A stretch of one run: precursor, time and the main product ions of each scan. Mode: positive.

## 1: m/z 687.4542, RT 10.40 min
mass/charge | rel. int. (%)
687.4532 | 100
685.4301 | 14
684.6087 | 5
684.4338 | 8
671.4340 | 6
309.2753 | 12
283.2623 | 9
184.0715 | 6
158.9610 | 7

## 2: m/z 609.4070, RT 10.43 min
mass/charge | rel. int. (%)
609.4076 | 100
563.3690 | 1
505.3263 | 1
447.2872 | 1
389.2393 | 1
371.2379 | 1
311.2858 | 1
283.2575 | 1
226.9464 | 1

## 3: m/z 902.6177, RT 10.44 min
mass/charge | rel. int. (%)
902.6140 | 100
362.9206 | 2
226.9528 | 3
186.1184 | 3

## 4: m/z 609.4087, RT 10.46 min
mass/charge | rel. int. (%)
609.4081 | 100
606.4202 | 1
563.3653 | 1
447.2888 | 1
438.2801 | 1
409.2633 | 1
389.2492 | 1
380.7436 | 1
283.2620 | 1

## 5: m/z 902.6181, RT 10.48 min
mass/charge | rel. int. (%)
902.6171 | 100
679.4556 | 2
226.9491 | 3

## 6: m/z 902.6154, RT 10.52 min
mass/charge | rel. int. (%)
902.6122 | 100
621.4249 | 3
226.9464 | 5

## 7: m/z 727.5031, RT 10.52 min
mass/charge | rel. int. (%)
727.5031 | 100
725.4868 | 6
685.4260 | 6
667.4324 | 5
226.9473 | 7
184.0709 | 4

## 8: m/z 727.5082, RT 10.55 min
mass/charge | rel. int. (%)
727.5028 | 100
725.5166 | 6
724.1242 | 4
702.1347 | 5
685.4379 | 8
226.9427 | 11
216.9224 | 6
184.0698 | 10
148.9987 | 6
90.9764 | 5

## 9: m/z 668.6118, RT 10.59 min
mass/charge | rel. int. (%)
668.6123 | 41
312.2941 | 22
311.2905 | 94
309.2779 | 3
284.2634 | 22
283.2600 | 100
226.9487 | 7

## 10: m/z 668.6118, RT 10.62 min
mass/charge | rel. int. (%)
668.6125 | 49
312.2941 | 21
311.2909 | 89
284.2617 | 20
283.2598 | 100
226.9486 | 6
158.9625 | 3

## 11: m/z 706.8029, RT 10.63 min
mass/charge | rel. int. (%)
706.8046 | 100
703.4802 | 5
265.9562 | 7
226.9460 | 12
184.0716 | 6
129.9852 | 7

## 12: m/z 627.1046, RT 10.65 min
mass/charge | rel. int. (%)
625.3882 | 27
625.0302 | 24
624.0342 | 100
623.9431 | 20
623.0277 | 33
563.3687 | 31
505.3358 | 25
447.2881 | 44
409.2592 | 20
389.2404 | 21
351.2222 | 20
311.2921 | 26
297.2735 | 22
283.2616 | 56
226.9473 | 85
216.9173 | 73
175.1287 | 26
158.9606 | 32
90.9740 | 31

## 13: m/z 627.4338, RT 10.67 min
mass/charge | rel. int. (%)
625.0174 | 13
624.0283 | 100
622.4234 | 26
621.4107 | 25
563.3630 | 22
525.3413 | 14
505.3229 | 19
496.3102 | 13
467.8090 | 18
467.3106 | 17
447.2850 | 37
409.7635 | 14
409.2693 | 18
389.2529 | 43
380.2442 | 14
351.7300 | 17
313.1949 | 15
311.2877 | 17
283.2628 | 24
226.9477 | 73
216.9210 | 39
158.9627 | 51

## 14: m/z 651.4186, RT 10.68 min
mass/charge | rel. int. (%)
649.4279 | 4
649.1665 | 3
648.4532 | 8
629.7610 | 14
629.4236 | 38
629.0892 | 48
628.7561 | 47
608.4203 | 6
398.3583 | 9
370.3210 | 6
312.2941 | 11
311.2914 | 57
298.2765 | 13
297.2748 | 69
284.2624 | 11
283.2597 | 100
270.2460 | 8
269.2430 | 44
255.2296 | 9
243.9398 | 5
226.9479 | 10
158.9626 | 4

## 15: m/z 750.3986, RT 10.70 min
mass/charge | rel. int. (%)
713.3765 | 3
712.3762 | 20
711.3741 | 51
710.3775 | 46
709.3745 | 100
361.2701 | 7

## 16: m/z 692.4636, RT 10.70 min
mass/charge | rel. int. (%)
692.4595 | 100
628.7556 | 6
313.1950 | 6
311.2934 | 13
310.2769 | 9
309.2758 | 40
265.9552 | 6
226.9474 | 24
216.9215 | 5
158.9612 | 13

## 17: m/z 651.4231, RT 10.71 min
mass/charge | rel. int. (%)
649.4333 | 4
648.4451 | 10
648.1059 | 6
630.1032 | 5
629.7584 | 16
629.4237 | 37
629.0889 | 60
628.7570 | 52
609.4150 | 5
608.4181 | 14
398.3619 | 7
370.3282 | 9
312.2943 | 14
311.2908 | 56
298.2768 | 14
297.2750 | 57
284.2628 | 16
283.2597 | 100
270.2466 | 7
269.2447 | 30
255.2292 | 8
226.9475 | 7

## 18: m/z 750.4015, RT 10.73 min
mass/charge | rel. int. (%)
712.3764 | 15
711.3748 | 46
710.3787 | 44
709.3737 | 100
361.2702 | 4
226.9478 | 3
184.0707 | 4

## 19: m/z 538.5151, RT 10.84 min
mass/charge | rel. int. (%)
536.6060 | 6
283.2800 | 4
282.2757 | 15
265.2677 | 19
264.2653 | 100
252.2651 | 11

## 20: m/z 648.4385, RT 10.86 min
mass/charge | rel. int. (%)
648.4370 | 100
645.4690 | 1
629.0966 | 1
628.7564 | 3
621.4074 | 1
505.3353 | 1
467.2991 | 1
447.2900 | 1
441.2829 | 1
438.2764 | 1
409.2648 | 1
347.1691 | 1
311.2892 | 1
291.1106 | 1
283.2571 | 1
243.9434 | 1
226.9495 | 2
158.9632 | 1
90.9760 | 1

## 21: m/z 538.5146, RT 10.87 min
mass/charge | rel. int. (%)
536.6089 | 8
283.2787 | 3
282.2763 | 19
265.9586 | 3
265.2681 | 23
264.2656 | 100
252.2655 | 14
129.9867 | 5

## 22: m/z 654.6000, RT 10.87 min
mass/charge | rel. int. (%)
654.5984 | 65
629.4229 | 4
629.0838 | 5
628.7532 | 4
398.3612 | 7
370.3232 | 8
312.2944 | 12
311.2905 | 60
298.2792 | 14
297.2747 | 54
284.2637 | 20
283.2599 | 100
270.2471 | 7
269.2440 | 42
255.2285 | 6
226.9492 | 4
158.9644 | 4

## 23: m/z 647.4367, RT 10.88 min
mass/charge | rel. int. (%)
647.4362 | 100
645.5645 | 7
645.4162 | 8
628.7502 | 11
467.3076 | 6
447.2858 | 14
441.2905 | 6
438.2863 | 8
409.2674 | 6
226.9496 | 7
158.9641 | 7
117.0900 | 8

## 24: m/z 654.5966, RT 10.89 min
mass/charge | rel. int. (%)
654.5983 | 55
398.3596 | 5
370.3279 | 7
312.2953 | 14
311.2906 | 59
298.2789 | 11
297.2754 | 56
284.2639 | 22
283.2593 | 100
270.2470 | 6
269.2447 | 35
255.2266 | 5
226.9485 | 7

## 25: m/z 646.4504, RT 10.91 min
mass/charge | rel. int. (%)
643.5414 | 66
621.4181 | 84
563.3704 | 63
505.3415 | 100
467.3043 | 82
447.2930 | 77
441.2964 | 67
409.2653 | 90
371.2396 | 70
351.7210 | 98
313.1978 | 81
265.9650 | 80
226.9509 | 80

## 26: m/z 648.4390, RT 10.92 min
mass/charge | rel. int. (%)
648.4384 | 100
645.4204 | 1
621.4133 | 1
563.3835 | 1
505.3307 | 1
467.3118 | 1
447.2878 | 1
438.2841 | 1
409.2626 | 1
226.9498 | 1
117.0909 | 1

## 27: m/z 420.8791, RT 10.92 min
mass/charge | rel. int. (%)
419.2679 | 35
321.1371 | 100
221.0490 | 36
216.9187 | 39
158.9623 | 79
90.9777 | 56
80.9503 | 51

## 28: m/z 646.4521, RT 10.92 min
mass/charge | rel. int. (%)
643.6052 | 38
643.5096 | 40
621.4113 | 94
563.3709 | 56
554.3735 | 42
496.3214 | 38
467.8048 | 51
467.3076 | 76
447.2947 | 100
438.2796 | 86
409.2602 | 46
380.2439 | 60
264.2680 | 39
226.9476 | 55
129.9859 | 59

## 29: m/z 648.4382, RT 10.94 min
mass/charge | rel. int. (%)
648.4380 | 100
621.4113 | 1
447.2882 | 1
409.2623 | 1

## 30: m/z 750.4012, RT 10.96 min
mass/charge | rel. int. (%)
747.9949 | 3
747.4873 | 7
746.4998 | 4
726.4890 | 4
726.1555 | 3
712.3759 | 22
711.3740 | 49
710.3781 | 46
710.2665 | 4
709.3759 | 100
709.2634 | 4
607.4984 | 5
569.4553 | 3
386.2722 | 12
385.2697 | 37
364.2571 | 5
362.2709 | 5
361.2657 | 10
226.9460 | 6
184.0709 | 3
131.0848 | 4
121.1014 | 4

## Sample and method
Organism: Mus musculus
Mass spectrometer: impact
Preparation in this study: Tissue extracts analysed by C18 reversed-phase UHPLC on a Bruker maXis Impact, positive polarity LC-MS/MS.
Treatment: Candida colonization
Method: C18 RP-UHPLC positive maXis Impact
Material: uterus
Accession: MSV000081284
